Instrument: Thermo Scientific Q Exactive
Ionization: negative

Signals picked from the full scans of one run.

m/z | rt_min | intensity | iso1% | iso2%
96.939 | 16.93 | 3.2e5 | - | -
196.983 | 16.94 | 3.8e5 | - | -
188.939 | 16.94 | 3.0e5 | - | -
171.075 | 16.94 | 2.2e5 | - | -
116.929 | 16.94 | 1.1e6 | - | -
228.932 | 16.94 | 3.3e5 | - | -
97.001 | 16.94 | 3.1e5 | - | -
162.960 | 16.95 | 7.2e5 | - | -
298.932 | 16.95 | 5.6e5 | - | -
118.970 | 16.95 | 4.6e5 | - | -
240.947 | 16.95 | 3.5e5 | - | -
253.078 | 16.95 | 2.4e5 | - | -
270.943 | 16.95 | 9.4e5 | - | -
258.987 | 16.95 | 6.6e5 | - | -
144.975 | 16.95 | 4.8e5 | - | -
310.935 | 16.95 | 3.7e5 | - | -
276.950 | 16.95 | 2.8e5 | - | -
126.905 | 16.96 | 1.6e6 | - | -
75.009 | 16.96 | 1.1e6 | - | -
262.955 | 16.96 | 8.5e5 | - | -
220.945 | 16.96 | 4.4e5 | - | -
116.929 | 16.96 | 1.6e6 | - | -
119.017 | 16.96 | 1.2e6 | - | -
120.035 | 16.96 | 5.1e5 | - | -
158.939 | 16.96 | 2.9e5 | - | -
302.948 | 16.96 | 2.8e5 | - | -
156.998 | 16.97 | 4.7e5 | - | -
82.003 | 16.97 | 2.8e5 | - | -
352.946 | 16.98 | 1.0e6 | 9 | -
98.974 | 16.98 | 2.8e5 | - | -
101.981 | 16.98 | 7.4e5 | - | -
380.935 | 16.98 | 3.6e5 | - | -
261.979 | 16.98 | 3.1e5 | - | -
200.955 | 16.99 | 7.0e5 | - | -
232.979 | 16.99 | 4.3e5 | - | -
154.947 | 16.99 | 3.7e5 | - | -
216.060 | 16.99 | 2.8e5 | - | -
145.971 | 16.99 | 2.2e5 | - | -
141.082 | 17.00 | 1.6e6 | 7 | -
172.958 | 17.00 | 1.6e6 | - | -
129.056 | 17.00 | 6.8e5 | - | -
141.965 | 17.00 | 2.9e5 | - | -
235.954 | 17.00 | 2.5e5 | - | -
144.024 | 17.00 | 2.3e5 | - | -
119.017 | 17.00 | 1.7e6 | - | -
386.943 | 17.01 | 5.3e5 | - | -
196.994 | 17.01 | 3.9e5 | - | -
181.089 | 17.01 | 2.9e5 | - | -
222.892 | 17.01 | 2.7e5 | - | -
248.986 | 17.01 | 2.3e5 | - | -
434.948 | 17.01 | 8.9e5 | - | -
89.024 | 17.02 | 1.5e6 | - | -
295.089 | 17.02 | 6.3e5 | - | -
223.147 | 17.02 | 3.1e5 | - | -
304.940 | 17.02 | 4.8e5 | - | -
384.951 | 17.02 | 3.0e5 | - | -
556.944 | 17.02 | 2.6e5 | - | -
330.989 | 17.02 | 2.4e5 | - | -
516.952 | 17.03 | 9.4e5 | - | -
344.959 | 17.03 | 7.2e5 | - | -
141.146 | 17.03 | 3.3e5 | - | -
82.003 | 17.03 | 3.2e5 | - | -
138.988 | 17.03 | 2.7e5 | - | -
105.038 | 17.03 | 1.2e6 | - | -
247.985 | 17.03 | 6.8e5 | - | -
118.970 | 17.04 | 8.4e5 | - | -
262.875 | 17.04 | 2.3e5 | - | -
369.981 | 17.04 | 2.2e5 | - | -
222.911 | 17.04 | 1.0e6 | - | -
304.849 | 17.04 | 5.6e5 | - | -
386.780 | 17.04 | 2.5e5 | - | -
78.959 | 17.05 | 1.7e6 | - | -
89.024 | 17.05 | 1.5e6 | - | -
75.009 | 17.05 | 9.4e5 | - | -
387.268 | 17.05 | 2.9e5 | - | -
562.969 | 17.05 | 2.3e5 | - | -
227.005 | 17.05 | 4.7e5 | - | -
263.151 | 17.05 | 2.4e5 | - | -
106.041 | 17.06 | 1.3e6 | - | -
83.025 | 17.06 | 3.6e5 | - | -
223.129 | 17.06 | 1.0e6 | - | -
305.198 | 17.06 | 5.7e5 | - | -
82.003 | 17.06 | 3.8e5 | - | -
475.950 | 17.06 | 2.5e5 | - | -
222.914 | 17.07 | 1.5e6 | - | -
304.852 | 17.07 | 9.1e5 | - | -
262.876 | 17.07 | 2.5e5 | - | -
122.022 | 17.07 | 9.2e5 | - | -
98.025 | 17.07 | 2.2e5 | - | -
283.961 | 17.08 | 3.2e5 | - | -
483.966 | 17.08 | 3.2e5 | - | -
557.952 | 17.08 | 2.8e5 | - | -
166.984 | 17.08 | 7.2e5 | - | -
236.065 | 17.08 | 5.4e5 | - | -
120.017 | 17.08 | 4.0e5 | - | -
181.035 | 17.08 | 3.6e5 | - | -
121.014 | 17.08 | 2.6e5 | - | -
89.024 | 17.09 | 1.5e6 | - | -
197.049 | 17.09 | 6.5e5 | - | -
225.994 | 17.09 | 4.6e5 | - | -
181.087 | 17.09 | 3.3e5 | - | -
263.149 | 17.09 | 2.7e5 | - | -
265.075 | 17.09 | 4.0e5 | - | -
582.981 | 17.09 | 3.5e5 | - | -
553.960 | 17.09 | 2.3e5 | - | -
644.974 | 17.09 | 2.3e5 | - | -
342.979 | 17.10 | 1.4e6 | - | -
182.013 | 17.10 | 1.3e6 | - | -
223.146 | 17.10 | 4.9e5 | - | -
638.947 | 17.10 | 3.4e5 | - | -
240.992 | 17.10 | 2.4e5 | - | -
116.072 | 17.10 | 1.7e6 | - | -
180.042 | 17.10 | 4.7e5 | - | -
471.985 | 17.10 | 4.0e5 | - | -
412.967 | 17.10 | 3.4e5 | - | -
120.020 | 17.10 | 2.7e5 | - | -
763.961 | 17.10 | 2.6e5 | - | -
180.038 | 17.11 | 4.8e5 | - | -
144.024 | 17.11 | 4.3e5 | - | -
171.028 | 17.11 | 2.7e5 | - | -
78.959 | 17.11 | 1.4e6 | - | -
214.089 | 17.11 | 2.2e5 | - | -
669.967 | 17.12 | 2.3e5 | - | -
551.976 | 17.12 | 2.3e5 | - | -
82.003 | 17.12 | 5.5e5 | - | -
494.970 | 17.12 | 5.3e5 | - | -
587.963 | 17.12 | 2.7e5 | - | -
136.991 | 17.12 | 2.6e5 | - | -
201.020 | 17.12 | 2.5e5 | - | -
377.092 | 17.13 | 5.2e5 | - | -
638.947 | 17.13 | 3.4e5 | - | -
557.953 | 17.13 | 3.2e5 | - | -
386.737 | 17.13 | 2.3e5 | - | -
598.955 | 17.13 | 1.2e6 | - | -
576.973 | 17.13 | 7.4e5 | - | -
720.950 | 17.13 | 3.2e5 | - | -
203.033 | 17.13 | 2.6e5 | - | -
142.327 | 17.13 | 2.5e5 | - | -
468.946 | 17.14 | 7.1e5 | - | -
640.457 | 17.14 | 2.4e5 | - | -
463.969 | 17.14 | 4.8e5 | - | -
546.474 | 17.14 | 4.5e5 | - | -
628.965 | 17.14 | 2.2e5 | - | -
632.952 | 17.15 | 6.9e5 | - | -
141.074 | 17.15 | 5.7e5 | - | -
305.224 | 17.15 | 4.3e5 | - | -
524.968 | 17.15 | 4.2e5 | - | -
390.001 | 17.15 | 4.0e5 | - | -
83.025 | 17.15 | 3.4e5 | - | -
548.956 | 17.15 | 3.2e5 | - | -
100.986 | 17.15 | 3.2e5 | - | -
659.977 | 17.15 | 2.7e5 | - | -
422.968 | 17.15 | 2.5e5 | - | -
486.983 | 17.15 | 2.3e5 | - | -
387.313 | 17.15 | 2.2e5 | - | -
614.986 | 17.15 | 1.6e6 | - | -
329.988 | 17.15 | 7.7e5 | - | -
624.484 | 17.15 | 2.8e5 | - | -
344.812 | 17.15 | 2.6e5 | - | -
696.989 | 17.16 | 1.5e6 | - | -
140.890 | 17.17 | 5.4e5 | - | -
680.958 | 17.17 | 1.7e6 | 20 | -
78.959 | 17.17 | 1.2e6 | - | -
740.978 | 17.17 | 6.8e5 | 17 | -
183.014 | 17.17 | 4.2e5 | - | -
98.975 | 17.17 | 3.3e5 | - | -
650.988 | 17.17 | 2.6e5 | - | -
466.954 | 17.17 | 2.5e5 | - | -
833.484 | 17.17 | 2.5e5 | - | -
307.003 | 17.17 | 2.5e5 | - | -
118.970 | 17.18 | 1.1e6 | - | -
513.489 | 17.18 | 5.2e5 | - | -
471.985 | 17.18 | 4.5e5 | - | -
459.095 | 17.18 | 3.9e5 | - | -
616.989 | 17.18 | 3.4e5 | - | -
592.976 | 17.18 | 3.3e5 | - | -
412.992 | 17.18 | 3.2e5 | - | -
845.466 | 17.18 | 3.2e5 | 105 | -
143.108 | 17.18 | 3.2e5 | - | -
599.957 | 17.18 | 2.6e5 | - | -
139.725 | 17.18 | 2.5e5 | - | -
533.950 | 17.18 | 2.5e5 | - | -
767.981 | 17.18 | 2.4e5 | - | -
643.978 | 17.18 | 2.4e5 | - | -
526.988 | 17.18 | 2.4e5 | - | -
387.317 | 17.18 | 2.7e5 | - | -
712.963 | 17.18 | 2.4e5 | - | -
612.950 | 17.19 | 2.3e5 | - | -
307.998 | 17.19 | 3.2e5 | - | -
602.977 | 17.19 | 3.1e5 | - | -
646.017 | 17.19 | 2.7e5 | - | -
833.980 | 17.19 | 2.5e5 | - | -
124.002 | 17.19 | 2.4e5 | - | -
545.972 | 17.20 | 1.5e6 | - | -
106.041 | 17.20 | 4.5e5 | - | -
227.087 | 17.20 | 3.5e5 | - | -
386.733 | 17.20 | 2.9e5 | - | -
541.098 | 17.20 | 2.4e5 | - | -
697.958 | 17.20 | 2.3e5 | - | -
550.950 | 17.20 | 6.1e5 | - | -
